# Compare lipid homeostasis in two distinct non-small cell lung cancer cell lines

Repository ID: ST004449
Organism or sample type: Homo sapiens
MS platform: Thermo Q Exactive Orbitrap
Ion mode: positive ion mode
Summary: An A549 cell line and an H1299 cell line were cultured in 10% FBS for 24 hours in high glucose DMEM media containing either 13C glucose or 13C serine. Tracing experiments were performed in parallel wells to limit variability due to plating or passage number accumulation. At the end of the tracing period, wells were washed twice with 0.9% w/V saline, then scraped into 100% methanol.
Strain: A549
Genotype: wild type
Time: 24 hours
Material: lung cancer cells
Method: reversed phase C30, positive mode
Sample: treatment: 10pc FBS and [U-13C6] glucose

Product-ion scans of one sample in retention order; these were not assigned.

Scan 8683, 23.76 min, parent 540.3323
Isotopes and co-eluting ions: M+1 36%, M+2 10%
pk 54.9233 72
pk 55.9023 76
pk 67.9299 90
pk 113.8658 84
pk 123.9186 82
pk 214.8940 95
pk 338.3488 84
pk 505.1564 100

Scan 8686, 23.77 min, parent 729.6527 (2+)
pk 95.0853 6
pk 105.0698 70
pk 117.0698 29
pk 122.0963 10
pk 131.0854 34
pk 145.1013 18
pk 159.1163 6
pk 201.1635 8
pk 355.2995 13
pk 383.3287 8
pk 384.3260 100
pk 385.3289 22
pk 386.3411 44
pk 401.3521 47
pk 402.3549 11
pk 403.3658 7
pk 412.3565 65
pk 429.3831 28

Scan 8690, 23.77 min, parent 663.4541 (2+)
pk 53.1564 3
pk 57.0700 7
pk 59.0492 3
pk 100.1119 36
pk 109.1518 3
pk 117.1384 8
pk 215.3628 4
pk 327.0776 7
pk 364.3571 11
pk 381.3831 69
pk 383.1388 18
pk 439.2031 51
pk 461.2017 4
pk 495.2659 100
pk 514.6677 4
pk 551.3281 39
pk 607.3862 8
pk 645.6308 23

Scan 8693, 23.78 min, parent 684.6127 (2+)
pk 100.1122 27
pk 101.1154 17
pk 105.0698 61
pk 106.0733 11
pk 117.0697 27
pk 131.0856 34
pk 355.2985 14
pk 356.3040 12
pk 381.3817 13
pk 382.3868 35
pk 383.3881 39
pk 384.3250 80
pk 384.3924 14
pk 385.3290 100
pk 386.3403 18
pk 401.3528 27
pk 402.3565 27
pk 648.6371 48

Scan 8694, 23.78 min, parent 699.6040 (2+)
pk 91.9977 10
pk 105.0699 65
pk 117.0698 17
pk 122.0963 21
pk 131.0858 29
pk 143.0851 9
pk 145.1017 8
pk 197.1326 6
pk 355.2995 8
pk 382.3107 31
pk 384.3255 100
pk 399.3376 30
pk 400.3569 21
pk 401.3531 34
pk 417.3469 20
pk 663.5808 10
pk 696.1086 6
pk 697.2367 7

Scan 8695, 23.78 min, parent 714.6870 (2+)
pk 58.0653 3
pk 97.1012 2
pk 105.0698 53
pk 106.0731 4
pk 117.0696 3
pk 122.0961 5
pk 131.0855 4
pk 355.3022 3
pk 384.3248 11
pk 385.3285 10
pk 386.3412 100
pk 387.3451 4
pk 401.3516 4
pk 402.3579 2
pk 403.3684 16
pk 414.3731 15
pk 415.3755 19
pk 432.4029 3

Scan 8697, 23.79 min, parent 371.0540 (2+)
pk 57.0701 3
pk 71.0855 4
pk 101.0595 8
pk 111.0439 12
pk 116.9679 48
pk 118.9834 3
pk 129.0543 15
pk 147.0652 9
pk 152.9886 2
pk 159.0145 2
pk 184.8557 4
pk 195.0359 100
pk 268.2621 2
pk 268.9486 7
pk 310.9960 6
pk 325.3289 2
pk 329.0070 4

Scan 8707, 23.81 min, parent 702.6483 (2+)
pk 105.0697 36
pk 106.0732 6
pk 117.0698 18
pk 118.0730 5
pk 122.0963 6
pk 131.0854 26
pk 132.0889 4
pk 145.1013 7
pk 201.1635 4
pk 355.2986 13
pk 356.3021 14
pk 358.3098 15
pk 368.3027 5
pk 384.3256 81
pk 385.3289 100
pk 401.3526 36
pk 402.3557 52
pk 666.6013 13

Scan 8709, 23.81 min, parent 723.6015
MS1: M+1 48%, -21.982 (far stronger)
pk 59.0494 3
pk 59.0606 3
pk 126.9630 2
pk 213.2712 2
pk 328.3142 2
pk 431.4835 2
pk 723.5998 100

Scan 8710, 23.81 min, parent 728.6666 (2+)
pk 66.6644 3
pk 88.8641 3
pk 100.1123 4
pk 105.0698 34
pk 106.8355 4
pk 117.0700 10
pk 122.0965 6
pk 131.0854 15
pk 145.1008 5
pk 208.6222 4
pk 217.7319 3
pk 355.2976 11
pk 382.3855 5
pk 384.3255 100
pk 386.3422 28
pk 401.3512 39
pk 407.6099 4
pk 665.5944 11

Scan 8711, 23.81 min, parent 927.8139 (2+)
pk 67.0543 35
pk 69.0699 36
pk 71.0854 58
pk 81.0697 43
pk 83.0855 32
pk 85.1012 26
pk 93.0698 28
pk 95.0854 68
pk 97.1008 33
pk 109.1012 34
pk 121.1009 21
pk 123.1170 27
pk 145.1007 17
pk 271.6705 15
pk 311.2371 15
pk 581.5188 15
pk 582.5447 100
pk 654.5429 23

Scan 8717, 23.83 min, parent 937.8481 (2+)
pk 67.0543 24
pk 69.0698 23
pk 81.0698 44
pk 90.2708 22
pk 91.0540 30
pk 91.9979 36
pk 93.0698 35
pk 95.0855 42
pk 97.1012 23
pk 105.0697 26
pk 107.5232 21
pk 109.1017 23
pk 122.7347 23
pk 173.1314 25
pk 195.0359 25
pk 486.0349 21
pk 592.5775 100
pk 828.3082 25

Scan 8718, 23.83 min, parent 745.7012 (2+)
pk 60.0808 10
pk 105.0698 43
pk 106.0734 8
pk 117.0699 12
pk 122.0962 12
pk 131.0853 15
pk 145.1013 9
pk 355.2989 10
pk 384.3258 100
pk 385.3286 30
pk 386.3409 34
pk 387.3445 40
pk 401.3524 58
pk 402.3560 15
pk 403.3672 7
pk 404.3717 11
pk 665.5956 13
pk 668.6164 5

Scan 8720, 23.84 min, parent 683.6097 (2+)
pk 100.1119 63
pk 101.1153 16
pk 105.0698 33
pk 117.0698 18
pk 117.1386 11
pk 131.0855 20
pk 145.1010 10
pk 355.2993 17
pk 364.3564 12
pk 365.3604 20
pk 366.3634 13
pk 367.2975 6
pk 381.3832 40
pk 382.3863 91
pk 383.3896 62
pk 384.3254 100
pk 401.3523 34
pk 647.6355 86

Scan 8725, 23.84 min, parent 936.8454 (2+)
pk 67.0539 40
pk 71.0854 62
pk 74.0958 39
pk 83.0847 39
pk 88.7915 42
pk 91.0541 64
pk 91.9976 40
pk 95.0855 50
pk 125.6713 44
pk 129.8628 46
pk 137.3773 39
pk 156.3650 44
pk 203.1796 39
pk 461.8562 42
pk 590.5699 68
pk 591.5722 100

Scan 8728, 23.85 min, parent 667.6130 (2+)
pk 100.1120 51
pk 101.1153 16
pk 105.0697 88
pk 117.0698 11
pk 117.1386 8
pk 131.0854 15
pk 145.1009 8
pk 355.2997 12
pk 365.3595 9
pk 367.3737 12
pk 381.3825 12
pk 382.3860 36
pk 383.3939 37
pk 384.3268 40
pk 384.4020 34
pk 385.4073 20
pk 386.3409 100
pk 649.6496 47

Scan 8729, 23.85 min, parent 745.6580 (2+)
pk 60.0809 10
pk 91.9913 7
pk 105.0698 48
pk 117.0696 13
pk 120.0806 5
pk 122.0963 8
pk 131.0856 17
pk 145.1011 5
pk 355.2990 10
pk 384.3260 100
pk 385.3289 37
pk 386.3415 40
pk 387.3449 36
pk 401.3528 58
pk 402.3543 14
pk 403.3680 8
pk 404.3693 11
pk 665.6002 16

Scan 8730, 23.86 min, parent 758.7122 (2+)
pk 58.0653 11
pk 74.0964 100
pk 91.9987 7
pk 105.0699 51
pk 117.0699 12
pk 120.7091 5
pk 122.0963 6
pk 131.0852 9
pk 355.2972 10
pk 377.0729 6
pk 384.3258 68
pk 386.3415 17
pk 401.3521 24
pk 412.3559 5
pk 414.3726 79
pk 431.3998 17
pk 471.8103 5
pk 516.9209 5

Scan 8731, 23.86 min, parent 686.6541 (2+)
pk 105.0698 96
pk 106.0732 16
pk 117.0697 12
pk 122.0963 11
pk 131.0855 18
pk 132.0887 6
pk 145.1010 7
pk 355.2986 6
pk 356.3013 7
pk 384.3254 35
pk 385.3289 46
pk 386.3412 90
pk 387.3447 100
pk 401.3511 10
pk 402.3555 16
pk 403.3677 11
pk 404.3708 16
pk 668.6156 4

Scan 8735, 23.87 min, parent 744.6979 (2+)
pk 59.0605 9
pk 60.0810 15
pk 105.0698 44
pk 117.0697 11
pk 122.0965 9
pk 131.0853 13
pk 145.1014 5
pk 355.3007 11
pk 382.3096 8
pk 384.3255 74
pk 386.3410 100
pk 399.3354 5
pk 400.3594 4
pk 401.3522 35
pk 403.3681 26
pk 417.3449 5
pk 663.5774 4
pk 667.6100 10

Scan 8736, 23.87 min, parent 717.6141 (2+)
pk 105.0698 100
pk 117.0696 18
pk 122.0961 17
pk 131.0856 22
pk 355.2975 15
pk 372.3257 22
pk 382.3095 19
pk 384.3253 89
pk 385.3290 31
pk 386.3415 26
pk 387.3443 42
pk 399.3379 17
pk 400.3200 13
pk 401.3525 34
pk 402.3555 13
pk 404.3702 11
pk 417.3455 22
pk 663.5804 14

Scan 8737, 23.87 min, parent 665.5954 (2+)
pk 55.0543 2
pk 83.0853 5
pk 95.0853 2
pk 100.1119 100
pk 117.1384 20
pk 364.3564 24
pk 366.3722 21
pk 381.3833 95
pk 383.3989 96
pk 384.3263 4
pk 647.6440 64

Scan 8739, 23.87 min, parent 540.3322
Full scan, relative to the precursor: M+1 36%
pk 50.5000 69
pk 57.4483 68
pk 68.3539 74
pk 74.7761 73
pk 83.7043 69
pk 219.6520 83
pk 315.9177 89
pk 361.5248 100

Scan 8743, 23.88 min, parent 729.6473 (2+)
pk 95.0858 7
pk 105.0698 53
pk 117.0700 22
pk 122.0965 7
pk 131.0858 32
pk 145.1011 11
pk 355.3004 14
pk 383.3288 10
pk 384.3258 100
pk 385.3294 23
pk 386.3416 35
pk 387.3409 6
pk 401.3535 33
pk 402.3538 12
pk 403.3684 8
pk 412.3570 62
pk 429.3856 23
pk 693.6221 6

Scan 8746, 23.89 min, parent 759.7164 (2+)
pk 58.0652 9
pk 59.0606 100
pk 74.0964 52
pk 75.0996 6
pk 97.0761 8
pk 105.0699 21
pk 106.0734 6
pk 191.2164 6
pk 355.2972 6
pk 384.3255 25
pk 385.3284 22
pk 387.3483 7
pk 401.3535 12
pk 414.3729 24
pk 415.3754 26
pk 431.4013 7
pk 432.4009 8
pk 451.6010 6

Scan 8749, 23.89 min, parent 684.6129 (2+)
pk 100.1121 28
pk 101.1155 10
pk 105.0698 61
pk 117.0700 27
pk 131.0854 20
pk 355.2992 10
pk 356.3021 12
pk 366.3641 12
pk 381.3831 13
pk 382.3865 43
pk 383.3898 41
pk 384.3259 75
pk 384.3926 18
pk 385.3294 100
pk 386.3417 18
pk 401.3523 23
pk 402.3539 31
pk 648.6393 49

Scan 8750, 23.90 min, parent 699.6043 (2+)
pk 105.0006 8
pk 105.0699 74
pk 117.0700 11
pk 122.0968 11
pk 131.0853 22
pk 143.0854 7
pk 145.1011 10
pk 171.1173 6
pk 355.2979 15
pk 382.3096 28
pk 384.3259 100
pk 399.3365 26
pk 400.3140 10
pk 400.3572 19
pk 401.3530 38
pk 417.3465 18
pk 663.5825 9
pk 681.5899 6

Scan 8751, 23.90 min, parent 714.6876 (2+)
pk 105.0698 58
pk 106.0729 4
pk 117.0699 4
pk 122.0960 10
pk 131.0854 6
pk 132.0898 2
pk 145.1007 2
pk 283.4149 2
pk 355.2971 2
pk 358.3123 3
pk 384.3275 12
pk 385.3292 9
pk 386.3415 100
pk 401.3495 5
pk 403.3681 17
pk 414.3735 18
pk 415.3761 18
pk 431.3978 3

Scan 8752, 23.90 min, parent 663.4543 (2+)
pk 57.0700 6
pk 76.5708 3
pk 100.1119 33
pk 117.1383 5
pk 151.7251 3
pk 153.1933 3
pk 164.4359 3
pk 165.2819 4
pk 364.3569 13
pk 381.3835 62
pk 383.1396 21
pk 439.2039 45
pk 484.6039 4
pk 488.5067 4
pk 495.2657 100
pk 551.3263 36
pk 607.3880 12
pk 645.6304 20

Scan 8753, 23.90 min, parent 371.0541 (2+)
pk 57.0700 4
pk 71.0854 5
pk 101.0596 10
pk 111.0439 11
pk 116.9679 45
pk 118.9835 3
pk 129.0545 17
pk 147.0649 8
pk 159.0149 2
pk 184.8555 4
pk 195.0360 100
pk 268.9489 8
pk 310.9962 6
pk 325.3285 4
pk 329.0063 4
